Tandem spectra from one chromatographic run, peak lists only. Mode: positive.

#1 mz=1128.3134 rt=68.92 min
mass/charge & Int. \\
149.0448 & 625 \\
221.0844 & 907 \\
225.0430 & 573 \\
239.0950 & 312 \\
281.0512 & 755 \\
285.0098 & 390 \\
299.0618 & 560 \\
341.0177 & 761 \\
355.0701 & 1000 \\
359.0286 & 580 \\

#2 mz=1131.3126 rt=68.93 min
mass/charge & Int. \\
149.0449 & 749 \\
221.0846 & 1000 \\
225.0429 & 540 \\
281.0513 & 719 \\
299.0619 & 546 \\
341.0179 & 697 \\
355.0699 & 729 \\
552.6074 & 496 \\
578.6226 & 434 \\
579.6296 & 476 \\

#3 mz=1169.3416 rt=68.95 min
mass/charge & Int. \\
534.3582 & 274 \\
662.9048 & 435 \\
957.8178 & 306 \\
984.0350 & 284 \\
1078.4635 & 404 \\
1096.4480 & 315 \\
1110.1469 & 392 \\
1112.2418 & 244 \\
1124.3030 & 342 \\
1152.3392 & 1000 \\

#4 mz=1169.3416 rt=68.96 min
mass/charge & Int. \\
560.3722 & 788 \\
562.3813 & 310 \\
868.8185 & 347 \\
995.1653 & 307 \\
1095.0505 & 312 \\
1109.1510 & 517 \\
1126.0309 & 400 \\
1133.4225 & 297 \\
1151.2400 & 1000 \\
1152.1133 & 584 \\

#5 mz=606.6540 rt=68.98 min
mass/charge & Int. \\
284.2961 & 814 \\
285.1744 & 39 \\
298.3508 & 41 \\
300.3385 & 301 \\
340.3870 & 1000 \\
341.3439 & 49 \\
356.4258 & 481 \\
551.5010 & 104 \\
588.6246 & 264 \\
589.6346 & 122 \\

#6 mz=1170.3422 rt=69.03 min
mass/charge & Int. \\
469.3671 & 273 \\
552.6588 & 376 \\
566.8148 & 492 \\
595.2919 & 341 \\
607.5564 & 320 \\
620.9083 & 345 \\
919.7408 & 390 \\
1112.3057 & 462 \\
1154.0935 & 363 \\
1155.2024 & 1000 \\

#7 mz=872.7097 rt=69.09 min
mass/charge & Int. \\
183.9754 & 1000 \\
573.5824 & 80 \\
600.6555 & 75 \\
601.6858 & 63 \\
617.6505 & 57 \\
687.7900 & 134 \\
813.8065 & 81 \\
853.9457 & 85 \\
854.9215 & 214 \\
855.8336 & 299 \\

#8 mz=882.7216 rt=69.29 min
mass/charge & Int. \\
183.9921 & 133 \\
535.5432 & 311 \\
549.5751 & 238 \\
561.5804 & 377 \\
597.5495 & 118 \\
607.6714 & 240 \\
609.6223 & 113 \\
611.6014 & 171 \\
625.6239 & 168 \\
865.8441 & 1000 \\

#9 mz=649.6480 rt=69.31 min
mass/charge & Int. \\
155.1096 & 345 \\
169.0788 & 418 \\
197.1192 & 367 \\
211.1673 & 341 \\
225.2430 & 347 \\
239.1950 & 594 \\
297.2640 & 673 \\
337.3271 & 565 \\
375.4195 & 1000 \\
393.3853 & 945 \\

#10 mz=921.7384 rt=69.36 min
mass/charge & Int. \\
293.3031 & 46 \\
311.2127 & 92 \\
575.5814 & 1000 \\
576.5508 & 935 \\
621.5493 & 98 \\
622.5787 & 117 \\
649.6000 & 96 \\
650.5685 & 116 \\
903.7977 & 163 \\
904.7894 & 385 \\

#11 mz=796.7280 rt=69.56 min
mass/charge & Int. \\
495.5369 & 242 \\
496.5684 & 570 \\
497.5718 & 408 \\
522.5828 & 569 \\
523.5966 & 662 \\
524.5991 & 443 \\
525.5806 & 383 \\
549.6121 & 287 \\
550.6270 & 1000 \\
551.6109 & 943 \\

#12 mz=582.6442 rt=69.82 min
mass/charge & Int. \\
563.8698 & 1000 \\
564.8456 & 63 \\

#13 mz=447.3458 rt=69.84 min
mass/charge & Int. \\
85.0394 & 236 \\
99.0110 & 179 \\
141.0497 & 777 \\
148.9253 & 72 \\
287.7221 & 28 \\
289.1129 & 1000 \\
307.1698 & 346 \\
429.3667 & 29 \\

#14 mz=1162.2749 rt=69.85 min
mass/charge & Int. \\
580.7255 & 576 \\
581.7078 & 1000 \\
582.6932 & 421 \\

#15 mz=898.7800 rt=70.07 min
mass/charge & Int. \\
551.6260 & 478 \\
552.6048 & 1000 \\
553.5845 & 494 \\
575.5589 & 113 \\
599.5720 & 334 \\
601.6041 & 140 \\
624.6058 & 207 \\
625.5896 & 164 \\
880.8290 & 178 \\
881.8464 & 865 \\

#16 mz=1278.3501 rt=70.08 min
mass/charge & Int. \\
281.0561 & 344 \\
340.9782 & 367 \\
355.0570 & 1000 \\
356.1317 & 456 \\
357.1289 & 335 \\
429.0786 & 708 \\
430.1362 & 403 \\
431.1935 & 395 \\
503.0685 & 378 \\
504.1948 & 203 \\

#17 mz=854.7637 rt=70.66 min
mass/charge & Int. \\
184.0733 & 1000 \\
550.4929 & 537 \\
551.4957 & 386 \\
572.4719 & 560 \\
576.5064 & 747 \\
577.5125 & 619 \\
578.5231 & 433 \\
597.4829 & 361 \\
598.4890 & 895 \\
599.4948 & 602 \\

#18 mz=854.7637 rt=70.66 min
mass/charge & Int. \\
509.5964 & 258 \\
510.6002 & 368 \\
571.5920 & 274 \\
572.6092 & 519 \\
573.6035 & 314 \\
574.5969 & 264 \\
597.6310 & 473 \\
598.6356 & 1000 \\
599.6262 & 549 \\
600.6165 & 482 \\

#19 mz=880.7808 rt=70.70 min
mass/charge & Int. \\
597.6193 & 478 \\
598.6124 & 1000 \\
599.5992 & 537 \\
600.5919 & 569 \\
601.6882 & 172 \\
623.5906 & 315 \\
624.5833 & 739 \\
625.5864 & 417 \\
626.6317 & 282 \\
627.6017 & 93 \\

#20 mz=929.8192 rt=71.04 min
mass/charge & Int. \\
578.6478 & 134 \\
579.6544 & 204 \\
580.6505 & 150 \\
628.7040 & 135 \\
629.7067 & 145 \\
645.6276 & 172 \\
655.7112 & 186 \\
656.6984 & 166 \\
912.0068 & 249 \\
912.9138 & 1000 \\

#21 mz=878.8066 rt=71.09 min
mass/charge & Int. \\
550.6070 & 25 \\
576.9050 & 20 \\
577.7330 & 386 \\
578.6400 & 1000 \\
579.5767 & 621 \\
603.6725 & 136 \\
604.6537 & 379 \\
605.6349 & 279 \\
860.8886 & 100 \\
861.8904 & 177 \\

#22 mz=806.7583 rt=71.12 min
mass/charge & Int. \\
184.0734 & 1000 \\
185.0772 & 171 \\
186.0774 & 46 \\
239.2394 & 21 \\
267.2681 & 189 \\
268.2727 & 119 \\

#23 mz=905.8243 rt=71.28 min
mass/charge & Int. \\
578.6798 & 39 \\
603.6677 & 149 \\
604.6616 & 596 \\
605.6313 & 1000 \\
606.6326 & 754 \\
621.6083 & 44 \\
632.7292 & 40 \\
649.6734 & 47 \\
888.0010 & 72 \\
888.9149 & 322 \\

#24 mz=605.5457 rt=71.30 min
mass/charge & Int. \\
135.0420 & 115 \\
247.2866 & 225 \\
248.2770 & 171 \\
265.2898 & 1000 \\
266.2730 & 711 \\
267.2725 & 156 \\
321.3403 & 227 \\
322.3412 & 194 \\
340.3663 & 171 \\
530.6440 & 212 \\

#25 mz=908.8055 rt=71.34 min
mass/charge & Int. \\
311.2805 & 42 \\
563.6425 & 1000 \\
609.6571 & 125 \\
623.6780 & 29 \\
625.6461 & 305 \\
626.6304 & 123 \\
635.6398 & 38 \\
649.6199 & 42 \\
651.6460 & 163 \\
891.8874 & 416 \\

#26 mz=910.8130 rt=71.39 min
mass/charge & Int. \\
563.5723 & 418 \\
564.6121 & 1000 \\
565.6258 & 864 \\
625.5929 & 474 \\
626.6202 & 871 \\
627.6294 & 951 \\
628.6241 & 315 \\
652.6355 & 197 \\
653.7375 & 433 \\
893.8971 & 912 \\

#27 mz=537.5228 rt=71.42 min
mass/charge & Int. \\
141.1482 & 169 \\
155.1095 & 260 \\
225.2542 & 316 \\
239.2731 & 308 \\
263.2789 & 283 \\
281.3144 & 1000 \\
297.3099 & 397 \\
504.1823 & 225 \\
519.6291 & 451 \\
520.4127 & 439 \\

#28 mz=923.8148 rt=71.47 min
mass/charge & Int. \\
575.6191 & 158 \\
577.7035 & 355 \\
578.6774 & 525 \\
593.7056 & 217 \\
639.6511 & 388 \\
640.7126 & 302 \\
653.7342 & 147 \\
865.8931 & 244 \\
905.7837 & 471 \\
906.8860 & 1000 \\

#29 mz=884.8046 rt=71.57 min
mass/charge & Int. \\
537.6271 & 263 \\
538.6095 & 431 \\
564.7328 & 32 \\
601.6271 & 36 \\
611.6310 & 93 \\
612.6605 & 224 \\
625.6456 & 35 \\
626.6312 & 77 \\
867.9584 & 72 \\
868.9064 & 1000 \\

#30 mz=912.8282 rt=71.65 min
mass/charge & Int. \\
563.5435 & 123 \\
564.6127 & 328 \\
565.6071 & 262 \\
579.6246 & 73 \\
612.6279 & 120 \\
613.6138 & 120 \\
627.6066 & 87 \\
653.7191 & 62 \\
894.9073 & 101 \\
895.8947 & 1000 \\

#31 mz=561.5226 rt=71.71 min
mass/charge & Int. \\
121.0262 & 144 \\
134.9711 & 148 \\
137.0901 & 108 \\
149.1272 & 118 \\
163.0805 & 129 \\
205.2275 & 122 \\
289.3309 & 491 \\
295.3187 & 127 \\
307.3304 & 1000 \\
543.6188 & 666 \\

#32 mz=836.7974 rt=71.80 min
mass/charge & Int. \\
537.6172 & 605 \\
549.5815 & 181 \\
551.6588 & 213 \\
562.7661 & 262 \\
563.5907 & 1000 \\
564.6822 & 181 \\
565.6393 & 345 \\
577.6782 & 245 \\
591.7211 & 152 \\
819.9396 & 424 \\

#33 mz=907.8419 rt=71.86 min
mass/charge & Int. \\
578.5751 & 191 \\
579.5924 & 273 \\
580.5914 & 179 \\
604.6597 & 246 \\
605.6268 & 515 \\
606.6259 & 888 \\
607.6324 & 1000 \\
608.6152 & 651 \\
633.6462 & 197 \\
890.8884 & 326 \\

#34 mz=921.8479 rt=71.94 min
mass/charge & Int. \\
577.5463 & 510 \\
578.6396 & 269 \\
579.6534 & 545 \\
605.5703 & 722 \\
621.7861 & 325 \\
622.7010 & 263 \\
863.6635 & 338 \\
865.8089 & 1000 \\
903.1681 & 433 \\
904.0578 & 555 \\

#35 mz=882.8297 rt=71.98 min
mass/charge & Int. \\
578.5801 & 278 \\
579.6103 & 702 \\
580.6171 & 1000 \\
581.6233 & 933 \\
582.6137 & 646 \\
583.5889 & 381 \\
599.6002 & 314 \\
607.6298 & 452 \\
608.6437 & 622 \\
609.6345 & 453 \\

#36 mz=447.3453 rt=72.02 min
mass/charge & Int. \\
83.0713 & 22 \\
85.0521 & 204 \\
99.0423 & 183 \\
141.0570 & 791 \\
148.9140 & 62 \\
289.0449 & 1000 \\
307.1495 & 317 \\
429.4116 & 31 \\

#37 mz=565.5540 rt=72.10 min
mass/charge & Int. \\
155.0731 & 501 \\
183.2048 & 367 \\
225.2108 & 536 \\
239.1928 & 418 \\
253.1205 & 535 \\
263.3013 & 352 \\
281.2620 & 1000 \\
291.3086 & 365 \\
297.2346 & 424 \\
309.3057 & 905 \\

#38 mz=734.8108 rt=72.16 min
mass/charge & Int. \\
141.0595 & 30 \\
155.1844 & 23 \\
167.2092 & 21 \\
184.0405 & 167 \\
197.2290 & 25 \\
356.4269 & 40 \\
715.9489 & 34 \\
717.1603 & 283 \\
717.9006 & 1000 \\

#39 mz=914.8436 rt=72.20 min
mass/charge & Int. \\
564.6567 & 123 \\
565.6625 & 168 \\
566.6595 & 176 \\
567.6536 & 171 \\
612.6644 & 59 \\
613.6562 & 70 \\
629.6509 & 79 \\
641.6896 & 68 \\
897.1584 & 167 \\
897.9453 & 1000 \\

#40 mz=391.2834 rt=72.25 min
mass/charge & Int. \\
71.0002 & 116 \\
113.0607 & 277 \\
148.9838 & 1000 \\
167.0158 & 224 \\
261.1595 & 141 \\
279.1539 & 959 \\
333.3013 & 24 \\
355.3122 & 26 \\
373.3279 & 93 \\
374.3279 & 23 \\

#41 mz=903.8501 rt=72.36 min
mass/charge & Int. \\
578.7050 & 40 \\
601.7501 & 44 \\
602.6373 & 76 \\
603.6107 & 553 \\
604.6167 & 1000 \\
605.7517 & 39 \\
606.7241 & 50 \\
630.7722 & 56 \\
885.9948 & 54 \\
886.8921 & 281 \\

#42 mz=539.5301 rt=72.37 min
mass/charge & Int. \\
141.0838 & 29 \\
226.2873 & 29 \\
282.2833 & 68 \\
283.3487 & 48 \\
300.3635 & 889 \\
301.3603 & 1000 \\

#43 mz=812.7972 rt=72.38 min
mass/charge & Int. \\
114.0890 & 42 \\
116.1060 & 41 \\
162.8178 & 41 \\
184.0733 & 1000 \\
185.0756 & 65 \\
255.8347 & 42 \\
348.7454 & 44 \\
376.2013 & 46 \\
755.6969 & 47 \\
785.0428 & 51 \\

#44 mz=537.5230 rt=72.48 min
mass/charge & Int. \\
99.1216 & 134 \\
127.0682 & 190 \\
141.0479 & 276 \\
155.1247 & 298 \\
183.1514 & 147 \\
225.1759 & 364 \\
239.1226 & 145 \\
281.3162 & 1000 \\
297.2195 & 392 \\
309.2800 & 157 \\

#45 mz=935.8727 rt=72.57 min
mass/charge & Int. \\
579.7522 & 333 \\
605.7054 & 507 \\
606.6923 & 518 \\
607.6833 & 635 \\
633.7141 & 618 \\
634.6990 & 961 \\
635.7257 & 1000 \\
636.7248 & 613 \\
661.7386 & 337 \\
918.9911 & 432 \\

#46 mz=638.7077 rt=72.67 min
mass/charge & Int. \\
324.3633 & 393 \\
325.3664 & 499 \\
326.3699 & 82 \\
352.3947 & 366 \\
353.3979 & 533 \\
354.4008 & 99 \\
357.3926 & 59 \\
619.6957 & 465 \\
620.6991 & 198 \\
638.7090 & 1000 \\

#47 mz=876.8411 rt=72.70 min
mass/charge & Int. \\
549.6041 & 28 \\
563.6868 & 33 \\
575.5814 & 66 \\
577.5925 & 1000 \\
579.6934 & 28 \\
591.7139 & 27 \\
603.6111 & 458 \\
605.6497 & 68 \\
859.3781 & 42 \\
859.9869 & 143 \\

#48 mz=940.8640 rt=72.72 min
mass/charge & Int. \\
591.6775 & 383 \\
593.6467 & 109 \\
594.6729 & 275 \\
595.6752 & 227 \\
639.7328 & 47 \\
641.6781 & 140 \\
653.6871 & 53 \\
655.6627 & 53 \\
667.7176 & 58 \\
923.9117 & 1000 \\

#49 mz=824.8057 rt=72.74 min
mass/charge & Int. \\
109.1006 & 104 \\
184.0733 & 1000 \\
397.7802 & 72 \\
441.1126 & 71 \\
512.4902 & 69 \\
550.4949 & 88 \\
551.5028 & 616 \\
579.5360 & 148 \\
765.5935 & 74 \\
775.8522 & 77 \\

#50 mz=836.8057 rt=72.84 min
mass/charge & Int. \\
135.0794 & 65 \\
184.0733 & 1000 \\
189.1957 & 65 \\
254.9584 & 65 \\
271.9824 & 68 \\
417.1252 & 69 \\
537.4833 & 109 \\
542.5616 & 71 \\
563.5018 & 201 \\
827.4790 & 66 \\

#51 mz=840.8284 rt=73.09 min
mass/charge & Int. \\
559.6041 & 122 \\
565.5959 & 146 \\
566.7768 & 207 \\
567.5884 & 425 \\
581.5833 & 187 \\
780.8775 & 149 \\
781.6604 & 242 \\
793.7669 & 157 \\
804.8265 & 154 \\
822.9720 & 1000 \\

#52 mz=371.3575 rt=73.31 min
mass/charge & Int. \\
136.0728 & 490 \\
162.1140 & 531 \\
204.1975 & 519 \\
216.1630 & 500 \\
244.2495 & 1000 \\
245.2556 & 688 \\
258.3244 & 630 \\
259.3172 & 580 \\
288.3311 & 523 \\
289.3117 & 787 \\

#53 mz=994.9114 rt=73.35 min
mass/charge & Int. \\
611.6161 & 52 \\
645.8148 & 56 \\
647.7523 & 568 \\
648.8126 & 118 \\
649.7754 & 82 \\
693.7018 & 60 \\
721.8083 & 142 \\
735.7430 & 57 \\
977.2015 & 169 \\
978.1053 & 1000 \\

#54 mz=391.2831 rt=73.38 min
mass/charge & Int. \\
71.1058 & 129 \\
113.1070 & 276 \\
148.9942 & 1000 \\
167.0046 & 210 \\
260.2127 & 27 \\
261.1958 & 164 \\
279.1868 & 882 \\
373.4454 & 124 \\

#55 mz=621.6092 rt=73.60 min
mass/charge & Int. \\
281.2018 & 400 \\
337.3552 & 334 \\
346.3560 & 454 \\
363.4303 & 542 \\
364.3810 & 1000 \\
365.4205 & 500 \\
374.3865 & 354 \\
391.4557 & 366 \\
392.4384 & 655 \\
603.4883 & 355 \\

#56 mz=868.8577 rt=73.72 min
mass/charge & Int. \\
184.0735 & 1000 \\
257.7671 & 128 \\
359.9565 & 120 \\
394.9119 & 133 \\
559.5681 & 155 \\
560.5873 & 129 \\
615.6298 & 174 \\
729.2429 & 128 \\
850.9022 & 166 \\
853.3130 & 128 \\

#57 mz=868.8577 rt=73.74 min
mass/charge & Int. \\
559.8557 & 194 \\
560.7599 & 400 \\
565.7208 & 194 \\
588.7343 & 207 \\
595.9265 & 222 \\
616.7294 & 1000 \\
809.7415 & 241 \\
850.3300 & 296 \\
851.0554 & 682 \\
852.0681 & 475 \\

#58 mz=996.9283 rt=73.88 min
mass/charge & Int. \\
611.6408 & 80 \\
647.7700 & 313 \\
649.7090 & 290 \\
650.8288 & 231 \\
651.8226 & 170 \\
723.7394 & 220 \\
912.0146 & 83 \\
978.5504 & 121 \\
979.3015 & 509 \\
980.0093 & 1000 \\

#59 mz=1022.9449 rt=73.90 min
mass/charge & Int. \\
639.7391 & 120 \\
653.6754 & 55 \\
675.7427 & 581 \\
676.8088 & 62 \\
677.8640 & 55 \\
721.7491 & 102 \\
723.8267 & 79 \\
735.8575 & 48 \\
1005.3023 & 218 \\
1006.0250 & 1000 \\

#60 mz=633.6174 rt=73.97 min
mass/charge & Int. \\
239.1921 & 127 \\
321.3970 & 302 \\
349.2667 & 131 \\
350.3253 & 95 \\
377.4133 & 416 \\
575.4469 & 160 \\
597.4144 & 110 \\
615.6285 & 1000 \\
616.6517 & 155 \\
617.5146 & 133 \\

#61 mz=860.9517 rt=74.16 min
mass/charge & Int. \\
183.9812 & 38 \\
211.0396 & 29 \\
267.3249 & 30 \\
370.4020 & 48 \\
576.8421 & 29 \\
604.7331 & 29 \\
800.9415 & 42 \\
842.1458 & 50 \\
843.1826 & 484 \\
843.9708 & 1000 \\

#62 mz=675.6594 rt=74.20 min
mass/charge & Int. \\
165.1756 & 57 \\
239.2651 & 57 \\
247.3032 & 96 \\
307.2898 & 1000 \\
373.4471 & 126 \\
391.4836 & 293 \\
615.4293 & 74 \\
617.6227 & 76 \\
657.7867 & 504 \\
658.7483 & 214 \\

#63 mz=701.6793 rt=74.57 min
mass/charge & Int. \\
165.1315 & 132 \\
261.2092 & 122 \\
289.2362 & 127 \\
303.2930 & 94 \\
373.4384 & 616 \\
391.3701 & 1000 \\
401.4194 & 540 \\
419.4545 & 746 \\
683.5760 & 280 \\
684.5178 & 140 \\

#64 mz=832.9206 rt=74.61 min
mass/charge & Int. \\
184.0520 & 855 \\
300.3168 & 394 \\
328.3650 & 163 \\
355.2501 & 163 \\
356.3245 & 334 \\
543.3923 & 93 \\
790.6213 & 104 \\
814.8762 & 938 \\
815.8948 & 1000 \\
816.7101 & 87 \\

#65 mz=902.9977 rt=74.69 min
mass/charge & Int. \\
209.1754 & 31 \\
601.5748 & 45 \\
603.6438 & 643 \\
605.6937 & 60 \\
666.9327 & 119 \\
843.1324 & 30 \\
843.8856 & 42 \\
884.0286 & 67 \\
885.1872 & 338 \\
886.1496 & 1000 \\

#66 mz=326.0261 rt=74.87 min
mass/charge & Int. \\
153.0699 & 35 \\
222.9936 & 42 \\
223.9780 & 57 \\
224.9789 & 797 \\
233.0361 & 63 \\
248.9736 & 21 \\
251.0477 & 26 \\
266.0054 & 378 \\
266.9894 & 1000 \\

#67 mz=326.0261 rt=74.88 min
mass/charge & Int. \\
226.0626 & 69 \\
252.0815 & 73 \\
265.9405 & 1000 \\
267.0708 & 488 \\
268.1148 & 109 \\
284.2216 & 73 \\
290.2593 & 65 \\
307.3602 & 197 \\
308.2426 & 387 \\
309.1557 & 144 \\

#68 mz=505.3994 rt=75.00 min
mass/charge & Int. \\
421.4945 & 60 \\
427.4993 & 84 \\
445.3377 & 137 \\
447.3510 & 57 \\
453.9387 & 103 \\
463.6549 & 68 \\
487.4099 & 1000 \\
488.5423 & 285 \\
489.4753 & 60 \\
496.9670 & 366 \\

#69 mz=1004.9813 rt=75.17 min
mass/charge & Int. \\
576.7802 & 534 \\
591.2920 & 775 \\
621.2727 & 887 \\
703.8071 & 480 \\
708.8118 & 370 \\
776.9236 & 356 \\
851.1050 & 577 \\
917.1227 & 461 \\
986.7084 & 1000 \\
987.7609 & 965 \\

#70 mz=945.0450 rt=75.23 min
mass/charge & Int. \\
211.1474 & 57 \\
309.3870 & 65 \\
550.8210 & 39 \\
661.7331 & 66 \\
782.8435 & 41 \\
783.9249 & 44 \\
885.0206 & 53 \\
926.3593 & 199 \\
927.6754 & 900 \\
928.2805 & 1000 \\

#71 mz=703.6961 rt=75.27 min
mass/charge & Int. \\
184.0090 & 1000 \\
339.3949 & 212 \\
340.4033 & 147 \\
351.3461 & 124 \\
364.3125 & 614 \\
365.3321 & 351 \\
391.4772 & 175 \\
642.1238 & 97 \\
685.6992 & 743 \\
686.7414 & 129 \\

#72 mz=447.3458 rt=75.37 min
mass/charge & Int. \\
85.0640 & 210 \\
99.0572 & 178 \\
141.0586 & 749 \\
149.0031 & 67 \\
289.1242 & 1000 \\
307.2022 & 323 \\
429.4383 & 33 \\
431.2076 & 20 \\

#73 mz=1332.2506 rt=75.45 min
mass/charge & Int. \\
371.4395 & 181 \\
681.6992 & 158 \\
695.0674 & 173 \\
1105.2258 & 178 \\
1272.3436 & 340 \\
1286.1942 & 146 \\
1293.6169 & 161 \\
1313.4565 & 375 \\
1314.5502 & 350 \\
1315.3605 & 1000 \\

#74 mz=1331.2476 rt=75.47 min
mass/charge & Int. \\
666.9518 & 1000 \\
695.9315 & 269 \\
722.7673 & 299 \\
821.7189 & 256 \\
1158.2865 & 436 \\
1244.2498 & 267 \\
1247.3541 & 435 \\
1312.6780 & 876 \\
1313.5818 & 750 \\
1314.8583 & 508 \\

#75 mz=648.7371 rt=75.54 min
mass/charge & Int. \\
648.8857 & 1000 \\

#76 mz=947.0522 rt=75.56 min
mass/charge & Int. \\
335.7804 & 60 \\
647.6720 & 148 \\
673.7759 & 187 \\
675.8216 & 74 \\
865.0003 & 60 \\
887.0469 & 80 \\
929.1569 & 360 \\
930.0846 & 1000 \\
938.3282 & 84 \\
947.0657 & 330 \\

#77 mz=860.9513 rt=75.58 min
mass/charge & Int. \\
184.0733 & 407 \\
282.3158 & 131 \\
296.3311 & 304 \\
300.3260 & 1000 \\
328.3572 & 76 \\
338.3778 & 104 \\
352.3940 & 176 \\
356.3887 & 641 \\
842.9419 & 146 \\
860.9515 & 614 \\

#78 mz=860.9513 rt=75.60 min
mass/charge & Int. \\
183.9635 & 84 \\
282.3160 & 103 \\
300.3389 & 962 \\
356.4276 & 863 \\
843.0721 & 1000 \\
844.0807 & 560 \\

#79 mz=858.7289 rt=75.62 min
mass/charge & Int. \\
184.0579 & 1000 \\
474.5754 & 29 \\
594.6314 & 28 \\
717.9030 & 45 \\
784.9402 & 33 \\
799.0712 & 52 \\
814.6105 & 31 \\
823.4661 & 27 \\
841.0522 & 105 \\
841.9394 & 42 \\

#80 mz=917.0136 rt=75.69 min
mass/charge & Int. \\
309.3002 & 355 \\
782.7052 & 99 \\
798.4530 & 104 \\
857.8917 & 298 \\
859.1188 & 224 \\
880.8589 & 105 \\
887.2803 & 133 \\
897.8596 & 154 \\
899.1576 & 536 \\
900.0233 & 1000 \\

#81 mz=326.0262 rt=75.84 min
mass/charge & Int. \\
263.1430 & 75 \\
266.0362 & 1000 \\
267.0878 & 346 \\
270.2956 & 73 \\
281.3460 & 88 \\
284.2779 & 112 \\
290.3156 & 94 \\
307.2815 & 207 \\
308.3280 & 532 \\
309.2043 & 204 \\

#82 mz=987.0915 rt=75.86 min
mass/charge & Int. \\
603.3638 & 93 \\
685.7703 & 139 \\
687.7552 & 188 \\
729.9059 & 104 \\
882.8134 & 100 \\
944.8652 & 101 \\
952.1240 & 133 \\
968.8881 & 298 \\
970.1204 & 1000 \\
978.0729 & 104 \\

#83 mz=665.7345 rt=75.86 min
mass/charge & Int. \\
282.3149 & 8 \\
338.3778 & 19 \\
339.3826 & 11 \\
352.3935 & 178 \\
353.3971 & 55 \\
356.3892 & 20 \\
577.6456 & 11 \\
646.7226 & 77 \\
647.7256 & 63 \\
665.7354 & 1000 \\

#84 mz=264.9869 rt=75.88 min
mass/charge & Int. \\
135.1172 & 21 \\
221.9922 & 71 \\
222.9769 & 1000 \\
223.9781 & 822 \\
224.9790 & 400 \\
247.2415 & 31 \\
264.9870 & 428 \\

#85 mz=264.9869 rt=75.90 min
mass/charge & Int. \\
123.1562 & 147 \\
137.1212 & 75 \\
205.1161 & 72 \\
207.1226 & 80 \\
209.1190 & 67 \\
219.2649 & 70 \\
223.1940 & 68 \\
229.2219 & 225 \\
246.2211 & 65 \\
247.1983 & 1000 \\

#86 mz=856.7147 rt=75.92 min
mass/charge & Int. \\
183.9968 & 1000 \\
599.5630 & 45 \\
600.5343 & 47 \\
601.7363 & 53 \\
797.7930 & 58 \\
799.9937 & 44 \\
811.8074 & 58 \\
838.1755 & 108 \\
838.8456 & 143 \\
839.6473 & 67 \\

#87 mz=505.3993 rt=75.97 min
mass/charge & Int. \\
255.1737 & 58 \\
377.2486 & 69 \\
429.4643 & 64 \\
446.6744 & 103 \\
447.4454 & 124 \\
470.4366 & 81 \\
475.5642 & 58 \\
487.5247 & 1000 \\
488.4025 & 341 \\
497.1850 & 585 \\

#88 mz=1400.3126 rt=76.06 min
mass/charge & Int. \\
393.3285 & 262 \\
820.1963 & 154 \\
928.9326 & 147 \\
1005.0149 & 175 \\
1146.0189 & 151 \\
1301.4230 & 173 \\
1324.3700 & 272 \\
1382.5146 & 444 \\
1383.5535 & 1000 \\
1390.7094 & 155 \\

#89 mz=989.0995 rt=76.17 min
mass/charge & Int. \\
486.4219 & 148 \\
603.6774 & 616 \\
605.8002 & 310 \\
661.8860 & 232 \\
687.8138 & 472 \\
689.8558 & 672 \\
715.8495 & 172 \\
931.8345 & 209 \\
970.9536 & 335 \\
972.2310 & 1000 \\

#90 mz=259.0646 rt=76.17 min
mass/charge & Int. \\
90.8895 & 59 \\
114.9138 & 134 \\
116.9688 & 78 \\
154.9788 & 57 \\
203.2210 & 53 \\
210.2364 & 48 \\
217.0172 & 108 \\
252.1702 & 74 \\
259.0659 & 1000 \\

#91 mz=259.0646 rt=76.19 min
mass/charge & Int. \\
135.9086 & 198 \\
149.1842 & 126 \\
156.9686 & 117 \\
182.1718 & 121 \\
199.1848 & 423 \\
201.2104 & 197 \\
203.1333 & 259 \\
223.0162 & 157 \\
241.2053 & 1000 \\
242.1292 & 321 \\

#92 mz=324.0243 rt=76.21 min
mass/charge & Int. \\
236.1527 & 69 \\
264.0515 & 1000 \\
265.0852 & 630 \\
266.1145 & 116 \\
277.2641 & 70 \\
282.2397 & 94 \\
283.2109 & 95 \\
288.2884 & 158 \\
306.3200 & 771 \\
307.2542 & 326 \\

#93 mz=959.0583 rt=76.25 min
mass/charge & Int. \\
576.9055 & 92 \\
603.6168 & 50 \\
646.8566 & 93 \\
648.0244 & 226 \\
650.8726 & 73 \\
659.7164 & 123 \\
835.7684 & 56 \\
924.3694 & 77 \\
941.2144 & 870 \\
942.1490 & 1000 \\

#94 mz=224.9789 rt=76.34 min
mass/charge & Int. \\
161.1536 & 97 \\
168.2105 & 132 \\
179.2211 & 147 \\
182.1994 & 67 \\
183.1277 & 173 \\
184.0078 & 151 \\
189.2031 & 193 \\
197.2450 & 89 \\
207.1915 & 1000 \\
208.2154 & 126 \\

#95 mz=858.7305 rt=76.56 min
mass/charge & Int. \\
184.0217 & 1000 \\
185.0524 & 52 \\
504.4532 & 31 \\
622.8545 & 74 \\
675.8619 & 43 \\
717.8671 & 47 \\
742.8643 & 31 \\
770.7687 & 42 \\
799.3606 & 65 \\
840.9985 & 100 \\

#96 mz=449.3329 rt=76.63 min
mass/charge & Int. \\
141.1320 & 291 \\
142.0734 & 331 \\
289.2409 & 232 \\
290.2478 & 450 \\
291.2252 & 383 \\
308.2454 & 204 \\
389.2628 & 368 \\
413.4123 & 173 \\
431.4832 & 1000 \\
432.4600 & 177 \\

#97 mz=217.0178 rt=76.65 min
mass/charge & Int. \\
129.9653 & 169 \\
134.9305 & 85 \\
155.0014 & 759 \\
157.1250 & 571 \\
157.9989 & 274 \\
159.0950 & 95 \\
173.1242 & 839 \\
175.0766 & 294 \\
199.1480 & 1000 \\
200.0652 & 128 \\

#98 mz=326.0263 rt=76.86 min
mass/charge & Int. \\
183.1010 & 105 \\
265.9890 & 1000 \\
266.9505 & 382 \\
268.1651 & 67 \\
284.3101 & 83 \\
291.3180 & 82 \\
298.3108 & 67 \\
307.3287 & 110 \\
308.2520 & 533 \\
309.1424 & 235 \\

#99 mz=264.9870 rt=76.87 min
mass/charge & Int. \\
221.9927 & 81 \\
222.9770 & 1000 \\
223.9782 & 828 \\
224.9789 & 377 \\
247.2428 & 32 \\
247.9706 & 22 \\
264.9870 & 763 \\

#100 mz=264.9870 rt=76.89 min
mass/charge & Int. \\
109.1248 & 51 \\
123.1375 & 129 \\
149.0831 & 87 \\
161.1556 & 56 \\
173.1313 & 57 \\
208.1452 & 66 \\
220.1772 & 52 \\
223.1097 & 58 \\
229.2063 & 64 \\
247.1811 & 1000 \\

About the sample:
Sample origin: Homo sapiens
Mass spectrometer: LTQ Orbitrap Velos
Preparation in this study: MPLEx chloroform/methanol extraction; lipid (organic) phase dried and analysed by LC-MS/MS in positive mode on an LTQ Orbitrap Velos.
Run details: method: lipidomics, positive mode; treatment: MERS-CoV delta4b mutant infection; material: Calu-3 2B4 cells; time: 0 hours
Project: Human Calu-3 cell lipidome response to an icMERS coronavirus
